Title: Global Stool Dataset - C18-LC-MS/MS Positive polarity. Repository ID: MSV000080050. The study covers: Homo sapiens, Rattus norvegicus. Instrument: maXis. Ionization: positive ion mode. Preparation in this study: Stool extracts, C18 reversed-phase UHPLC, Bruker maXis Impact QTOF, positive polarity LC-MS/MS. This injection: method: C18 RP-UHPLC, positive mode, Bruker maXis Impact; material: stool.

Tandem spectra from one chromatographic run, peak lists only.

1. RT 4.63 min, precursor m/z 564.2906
mz,height
564.290,100
133.086,11
393.210,10
305.156,9
349.184,9
177.112,9
542.277,8
477.225,8
437.236,7
111.044,6

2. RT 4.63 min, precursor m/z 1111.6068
mz,height
1111.607,100
303.168,4
138.055,3
229.158,3
366.139,3
331.183,2
204.087,2
115.037,2
95.052,2
428.185,2

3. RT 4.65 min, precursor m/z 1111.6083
mz,height
1111.609,100
303.172,5
178.118,4
133.086,3
145.048,3
268.084,3
288.153,3
1107.239,3
166.080,3
186.074,2

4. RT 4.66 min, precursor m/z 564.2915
mz,height
564.290,100
349.183,19
133.086,16
393.208,14
437.234,14
481.263,13
542.274,11
166.086,11
180.101,9
305.157,9

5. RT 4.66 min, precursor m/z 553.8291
mz,height
180.102,100
393.207,49
349.182,48
133.088,46
217.104,46
437.237,40
331.174,40
155.068,36
301.155,34
261.131,34

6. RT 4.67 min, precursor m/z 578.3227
mz,height
578.328,100
180.102,43
261.132,38
207.113,37
329.162,35
177.112,32
305.157,29
133.085,29
560.323,25
208.111,25

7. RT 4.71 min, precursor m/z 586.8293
mz,height
437.235,100
133.086,92
261.131,74
349.183,67
305.155,65
564.295,65
393.206,61
233.068,45
177.113,44
180.101,42

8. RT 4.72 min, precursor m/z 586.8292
mz,height
133.085,100
305.156,95
180.101,94
437.234,71
393.209,64
349.181,60
564.291,44
233.068,41
111.045,39
565.286,37

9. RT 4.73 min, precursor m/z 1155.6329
mz,height
1155.633,100
204.085,10
133.086,8
186.074,7
366.141,6
375.195,5
177.108,5
243.120,5
301.156,4
1069.208,4

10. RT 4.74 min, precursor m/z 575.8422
mz,height
393.207,100
180.101,97
133.086,85
481.265,77
437.230,73
217.103,65
349.183,64
261.130,57
166.085,47
207.113,40

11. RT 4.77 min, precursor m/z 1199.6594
mz,height
1199.661,100
204.083,7
138.054,6
133.086,5
186.076,3
721.613,3
367.137,3
225.117,3
221.138,3
420.227,3

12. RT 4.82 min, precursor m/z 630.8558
mz,height
133.086,100
437.236,49
305.156,36
349.183,34
261.130,33
393.211,33
177.112,32
481.264,31
217.105,28
175.096,27

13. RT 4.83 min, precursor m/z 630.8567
mz,height
133.086,100
437.236,66
481.261,54
261.130,50
177.111,50
349.183,46
393.207,43
305.158,41
525.285,39
243.121,39

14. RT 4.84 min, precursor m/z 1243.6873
mz,height
1243.685,100
204.085,7
984.473,4
133.087,4
303.131,4
300.105,4
303.177,4
168.070,3
221.140,3
1238.672,3

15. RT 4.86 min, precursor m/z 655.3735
mz,height
133.086,100
652.339,88
652.844,70
653.344,44
177.113,33
261.131,28
481.257,26
393.207,23
229.153,23
653.849,21

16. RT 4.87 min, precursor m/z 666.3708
mz,height
393.209,100
133.086,100
437.234,94
481.264,91
349.180,90
180.102,75
641.318,58
243.168,58
243.116,56
177.114,52

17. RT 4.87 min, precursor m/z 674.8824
mz,height
133.085,100
437.237,51
177.115,45
525.283,45
180.102,40
393.212,33
261.131,29
349.182,27
305.156,26
481.264,22

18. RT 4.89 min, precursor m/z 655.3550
mz,height
655.350,100
652.341,26
652.844,25
653.344,15
133.085,11
481.261,10
437.234,9
349.183,7
393.209,6
177.111,5

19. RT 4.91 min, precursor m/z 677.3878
mz,height
674.354,100
133.085,95
674.859,79
675.357,63
177.112,39
305.157,28
349.182,27
134.089,24
217.104,20
111.043,20

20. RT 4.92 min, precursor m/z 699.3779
mz,height
699.376,100
696.371,23
696.869,23
697.372,13
133.086,10
393.207,10
305.159,9
180.100,8
481.266,8
437.237,8

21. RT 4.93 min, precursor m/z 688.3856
mz,height
133.085,100
525.284,64
349.182,49
437.235,47
177.114,45
481.261,45
180.101,43
217.101,43
663.336,40
569.316,35

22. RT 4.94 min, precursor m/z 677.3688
mz,height
677.365,100
674.354,26
674.856,16
675.360,14
133.086,13
393.209,7
481.258,7
305.158,6
437.235,6
177.111,6

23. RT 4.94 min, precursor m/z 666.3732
mz,height
481.262,100
133.084,83
349.180,77
177.112,75
305.158,64
437.235,63
525.285,50
393.208,48
217.104,37
111.043,27

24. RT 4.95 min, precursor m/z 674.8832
mz,height
133.085,100
437.236,68
525.284,51
481.261,50
393.207,48
287.148,43
349.183,41
305.156,40
217.104,33
177.112,29

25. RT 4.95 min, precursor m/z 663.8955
mz,height
133.086,100
481.261,62
349.183,61
437.235,60
393.210,59
305.157,48
177.112,47
137.059,31
525.284,28
180.103,27

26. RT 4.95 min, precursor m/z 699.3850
mz,height
699.376,100
133.086,37
696.869,20
696.374,20
177.112,12
697.371,10
305.157,10
180.100,9
166.085,9
393.209,9

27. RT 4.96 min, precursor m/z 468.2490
mz,height
344.173,100
285.159,21
345.175,18
343.165,14
468.249,7
271.143,3
346.179,3
286.163,3
156.077,3
225.138,3

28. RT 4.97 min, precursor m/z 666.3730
mz,height
133.086,100
437.233,94
481.259,84
349.182,83
305.158,65
177.112,58
393.209,51
525.287,47
180.103,47
110.069,47

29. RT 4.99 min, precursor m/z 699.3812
mz,height
699.376,100
696.366,27
696.871,21
133.086,15
697.370,14
393.209,7
349.180,6
481.259,6
437.236,6
177.110,6

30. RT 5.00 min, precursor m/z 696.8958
mz,height
133.086,100
437.235,66
177.112,59
481.262,45
349.183,45
393.209,44
525.289,43
305.157,29
217.138,25
155.069,24

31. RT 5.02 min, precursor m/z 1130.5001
mz,height
159.090,100
203.080,48
426.158,36
142.064,25
1062.807,21
539.239,18
540.238,16
129.101,15
409.134,15
136.072,14

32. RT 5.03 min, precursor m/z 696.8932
mz,height
133.084,100
177.111,49
481.259,27
217.135,23
437.236,23
525.284,20
180.100,19
199.095,18
393.205,17
155.068,16

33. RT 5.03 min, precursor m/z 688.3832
mz,height
133.084,100
481.259,73
393.207,58
437.231,55
569.307,44
180.101,38
349.181,35
261.128,35
392.188,28
526.291,26

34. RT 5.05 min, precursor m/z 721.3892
mz,height
721.387,100
718.378,16
718.877,16
133.086,15
719.380,9
481.255,9
177.109,6
437.231,6
305.156,6
349.179,6

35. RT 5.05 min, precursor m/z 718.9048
mz,height
133.084,100
177.111,47
437.229,41
393.210,39
481.258,38
569.308,30
525.284,29
261.128,26
305.153,25
243.120,25

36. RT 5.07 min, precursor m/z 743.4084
mz,height
743.401,100
740.389,21
133.084,20
740.892,14
741.394,12
177.109,9
525.282,9
393.206,7
261.131,6
482.263,6

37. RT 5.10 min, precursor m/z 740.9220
mz,height
133.085,100
177.111,70
437.236,60
481.260,48
525.286,40
393.208,37
305.156,26
287.146,25
131.069,25
349.183,25

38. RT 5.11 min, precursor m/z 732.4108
mz,height
133.085,100
180.101,63
177.115,55
481.259,50
305.155,44
349.184,44
138.055,43
437.236,43
525.285,33
204.086,32

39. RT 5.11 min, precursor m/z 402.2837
mz,height
402.287,100
262.109,35
180.098,28
136.061,27
280.115,23
195.178,22
110.067,22
166.084,21
173.095,21
138.090,21

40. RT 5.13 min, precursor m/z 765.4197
mz,height
765.416,100
762.407,23
133.085,12
177.111,11
763.408,10
762.908,8
525.283,7
261.130,6
519.194,6
349.187,6

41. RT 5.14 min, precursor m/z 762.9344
mz,height
133.086,100
177.113,75
481.259,75
437.233,64
525.287,60
261.130,53
305.155,49
180.101,47
331.171,39
393.208,33

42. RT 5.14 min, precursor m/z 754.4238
mz,height
177.111,100
133.086,93
481.260,66
393.206,45
437.231,41
261.129,37
111.044,32
229.152,32
525.284,32
155.069,30

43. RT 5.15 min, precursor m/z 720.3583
mz,height
472.207,100
720.358,38
473.209,26
596.281,10
595.275,7
474.212,5
133.085,5
180.101,3
177.109,3
718.344,3

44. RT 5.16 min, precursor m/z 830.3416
mz,height
303.170,100
180.101,97
304.172,18
528.178,12
403.095,11
181.105,11
299.138,4
391.098,4
404.096,4
138.089,4

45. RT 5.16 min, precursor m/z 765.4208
mz,height
765.417,100
133.085,42
177.112,23
180.101,19
762.405,16
437.234,12
143.116,11
762.908,10
243.118,10
525.286,9

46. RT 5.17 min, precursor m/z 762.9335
mz,height
133.086,100
180.101,61
481.260,50
525.283,50
393.208,46
437.235,46
177.110,46
303.169,38
331.172,38
569.313,35

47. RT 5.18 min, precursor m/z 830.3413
mz,height
303.170,100
180.102,92
304.173,20
403.093,18
528.179,15
181.105,9
124.075,8
529.184,5
391.095,5
284.135,4

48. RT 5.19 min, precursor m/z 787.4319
mz,height
787.429,100
133.085,18
784.418,14
177.111,13
784.923,11
525.281,9
785.431,8
437.231,8
481.260,7
785.924,7

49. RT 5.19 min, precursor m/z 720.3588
mz,height
472.207,100
473.209,34
720.359,33
596.282,9
474.209,9
180.100,8
343.167,6
718.350,6
219.147,6
229.155,6

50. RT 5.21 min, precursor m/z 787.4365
mz,height
787.430,100
133.086,36
177.112,24
481.261,13
199.101,12
155.066,12
785.422,12
303.172,11
784.923,11
784.418,11

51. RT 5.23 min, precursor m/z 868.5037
mz,height
868.505,100
303.168,1
440.170,1

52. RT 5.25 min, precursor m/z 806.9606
mz,height
177.112,100
133.086,81
180.100,69
303.170,56
569.313,48
120.079,47
287.147,41
300.158,41
161.119,34
349.181,34

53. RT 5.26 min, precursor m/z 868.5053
mz,height
868.505,100

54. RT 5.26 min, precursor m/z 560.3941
mz,height
560.394,100
180.100,3
558.372,2
133.084,2
175.120,2
207.111,2
437.234,1
343.168,1
329.160,1
305.164,1

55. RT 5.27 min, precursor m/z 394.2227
mz,height
343.167,100
124.076,97
331.679,72
164.076,58
125.083,57
166.085,55
138.090,52
140.106,52
323.135,52
231.116,51

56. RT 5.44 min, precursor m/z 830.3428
mz,height
180.102,100
303.170,72
403.095,13
304.174,12
181.105,12
528.180,11
529.182,4
124.075,3
391.097,3
404.097,3

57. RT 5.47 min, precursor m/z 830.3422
mz,height
180.102,100
303.170,85
403.095,20
304.173,17
528.180,12
181.105,10
404.099,6
391.096,5
124.076,4
529.183,4

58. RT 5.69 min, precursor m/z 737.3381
mz,height
250.107,100
343.163,57
591.312,39
180.101,36
469.157,23
447.173,22
303.169,21
251.111,18
301.153,18
467.236,16

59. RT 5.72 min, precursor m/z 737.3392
mz,height
250.106,100
343.165,44
591.313,33
180.100,29
469.160,24
550.251,22
251.112,20
425.168,18
303.170,18
301.155,16

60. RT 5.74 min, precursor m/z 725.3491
mz,height
173.021,100
317.063,39
98.984,36
299.051,34
127.038,28
355.264,25
155.010,20
281.042,17
263.031,17
183.004,17

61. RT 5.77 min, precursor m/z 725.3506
mz,height
173.020,100
317.061,49
299.053,31
127.039,23
355.262,23
281.039,20
98.984,17
263.030,17
183.004,14
301.154,13

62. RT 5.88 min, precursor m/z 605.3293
mz,height
180.101,100
303.170,36
301.154,31
357.180,30
484.241,15
358.184,8
317.149,7
287.136,7
343.165,6
603.408,5

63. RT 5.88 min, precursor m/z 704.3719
mz,height
343.164,100
591.316,73
577.271,28
592.319,24
702.353,21
452.189,19
454.196,18
467.241,12
578.272,12
344.168,11

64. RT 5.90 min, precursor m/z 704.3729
mz,height
343.164,100
591.316,72
592.321,33
344.168,20
466.233,18
577.265,16
467.239,15
454.197,12
593.322,11
702.347,11

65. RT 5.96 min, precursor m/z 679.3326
mz,height
192.101,100
301.154,58
343.165,41
492.244,25
204.103,24
264.086,23
266.103,23
317.184,23
166.087,19
220.095,19

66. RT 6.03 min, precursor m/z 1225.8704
mz,height
373.276,100
355.265,88
374.278,52
391.284,40
356.267,39
817.583,17
392.287,9
799.570,8
818.585,8
337.252,5

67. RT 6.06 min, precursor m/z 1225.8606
mz,height
373.272,100
355.261,81
374.274,27
356.264,23
391.281,22
817.575,8
392.284,5
799.564,4
337.249,4
818.578,4

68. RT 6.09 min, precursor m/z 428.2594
mz,height
355.255,100
147.113,26
411.211,26
337.244,24
356.259,24
393.203,19
213.158,16
121.099,14
207.132,13
373.264,13

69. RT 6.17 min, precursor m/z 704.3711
mz,height
343.163,100
591.313,75
592.316,26
344.166,19
467.236,12
466.229,10
593.321,7
345.169,4
468.241,3
589.296,3

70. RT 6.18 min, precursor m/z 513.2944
mz,height
513.295,100
333.204,36
144.102,32
130.084,30
203.179,22
166.085,17
133.097,16
310.178,15
189.162,14
426.270,14

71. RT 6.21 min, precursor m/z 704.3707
mz,height
343.162,100
591.312,87
592.314,32
344.166,20
467.236,11
466.228,11
593.319,9
468.240,5
589.297,3
345.169,2

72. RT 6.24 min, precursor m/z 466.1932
mz,height
466.189,100
406.175,75
285.117,63
355.259,54
180.102,47
105.070,45
343.160,41
199.145,41
393.159,39
163.082,38

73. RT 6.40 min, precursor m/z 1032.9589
mz,height
120.081,100
344.195,55
1032.959,47
655.286,46
231.111,44
244.129,44
1023.441,34
572.250,29
768.368,29
544.249,28

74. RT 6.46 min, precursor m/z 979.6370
mz,height
373.274,100
355.263,84
374.277,23
356.267,22
391.284,13
409.294,4
337.252,3
571.348,3
375.279,3
392.287,3

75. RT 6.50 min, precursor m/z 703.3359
mz,height
343.166,100
591.321,55
578.253,33
455.181,19
592.325,17
703.335,17
344.170,17
453.166,17
454.174,15
579.257,12

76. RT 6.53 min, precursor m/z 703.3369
mz,height
578.252,100
453.168,42
454.174,39
455.182,38
703.339,38
579.255,35
343.166,31
591.320,14
456.185,12
381.146,11

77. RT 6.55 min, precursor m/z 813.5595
mz,height
353.251,100
371.261,50
389.272,43
335.240,33
354.254,27
271.171,20
245.156,12
372.264,10
390.275,10
336.243,7

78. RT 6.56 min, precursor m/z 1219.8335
mz,height
389.273,100
353.251,87
371.261,55
390.275,31
813.559,29
354.253,27
335.239,19
814.561,17
372.264,13
271.171,8

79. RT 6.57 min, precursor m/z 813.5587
mz,height
353.250,100
371.261,42
389.271,37
335.239,30
354.253,23
271.171,18
372.264,10
390.275,10
245.155,10
336.243,8

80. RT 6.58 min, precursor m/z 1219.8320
mz,height
389.271,100
353.250,83
371.260,41
354.253,20
813.556,20
390.274,20
407.281,18
335.239,14
372.264,11
814.560,9

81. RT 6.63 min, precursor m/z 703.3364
mz,height
578.252,100
454.173,60
455.182,60
453.168,48
703.338,45
343.166,44
579.255,40
591.320,29
381.147,19
456.187,16

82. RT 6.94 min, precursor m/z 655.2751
mz,height
655.274,100
238.106,15
465.223,7
180.102,6
313.149,6
355.120,6
239.111,5
204.088,4
202.083,4
264.049,4

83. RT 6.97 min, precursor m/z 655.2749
mz,height
655.273,100
325.151,32
202.083,20
264.051,14
343.161,13
465.220,13
238.108,12
355.122,12
186.075,11
168.067,10

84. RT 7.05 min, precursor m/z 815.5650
mz,height
355.263,100
373.273,92
371.257,33
356.266,24
374.277,19
372.261,10
353.247,7
337.252,4
245.153,4
391.284,3

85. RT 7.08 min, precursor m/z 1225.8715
mz,height
373.277,100
355.265,84
374.278,69
356.267,41
817.585,38
818.588,31
391.284,18
799.572,17
819.588,9
800.575,8

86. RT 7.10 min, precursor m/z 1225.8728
mz,height
373.277,100
355.265,85
374.278,62
356.267,38
817.585,38
818.587,29
391.284,19
799.572,15
800.575,8
375.280,7

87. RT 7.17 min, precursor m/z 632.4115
mz,height
355.262,100
465.252,42
447.240,34
356.266,28
466.254,13
373.272,11
483.262,8
448.245,8
429.228,6
245.153,5

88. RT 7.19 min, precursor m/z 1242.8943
mz,height
426.321,100
373.273,94
355.262,53
817.581,44
818.585,31
374.276,28
427.323,28
431.277,21
391.284,16
356.266,13

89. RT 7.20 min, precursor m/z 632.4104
mz,height
355.263,100
465.251,40
356.265,26
447.240,24
373.274,21
466.253,15
448.246,9
483.261,9
429.233,8
431.276,8

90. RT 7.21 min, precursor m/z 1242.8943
mz,height
426.320,100
373.274,95
355.262,45
817.582,36
427.323,26
374.277,25
818.585,22
431.275,20
391.284,14
356.265,12

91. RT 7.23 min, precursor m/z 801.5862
mz,height
355.263,100
373.273,37
356.266,29
374.275,9
337.251,4
245.152,4
357.271,3
319.242,2
213.162,2

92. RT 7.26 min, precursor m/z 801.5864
mz,height
355.263,100
373.273,38
356.266,28
374.274,12
357.269,7
337.252,6
245.152,5
319.241,4
213.164,4
147.116,2

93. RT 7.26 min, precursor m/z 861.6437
mz,height
399.325,100
381.315,70
417.336,69
355.263,63
373.273,37
400.330,28
418.339,24
382.318,19
356.265,18
374.276,11

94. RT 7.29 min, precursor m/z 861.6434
mz,height
399.326,100
381.314,97
355.263,83
417.336,70
373.273,43
382.317,36
400.329,35
343.263,32
325.252,24
356.266,20

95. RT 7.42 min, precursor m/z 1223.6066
mz,height
631.280,100
632.282,38
1223.604,27
633.286,9
508.212,7
365.138,5
452.185,5
347.127,4
509.214,4
1221.592,4

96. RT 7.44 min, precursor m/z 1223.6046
mz,height
631.281,100
632.281,33
1223.607,24
508.211,12
629.264,10
633.284,8
347.129,5
1221.588,5
365.135,5
506.191,4

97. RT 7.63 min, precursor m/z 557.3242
mz,height
557.326,100
335.221,48
147.115,32
145.102,26
161.133,24
380.276,22
177.161,21
465.238,19
133.101,19
343.164,19

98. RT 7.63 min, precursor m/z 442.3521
mz,height
442.354,100
134.101,23
109.104,20
180.104,16
144.102,15
263.235,15
119.087,14
319.200,13
151.074,12
147.081,11

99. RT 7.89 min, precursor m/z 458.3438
mz,height
458.347,100
315.249,19
95.085,16
157.046,14
297.246,14
135.116,12
287.201,12
140.067,12
237.164,12
343.161,12

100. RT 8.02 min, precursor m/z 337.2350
mz,height
337.232,100
334.217,14
143.090,14
251.173,13
191.142,12
331.216,12
278.285,12
299.138,12
124.080,11
135.116,11
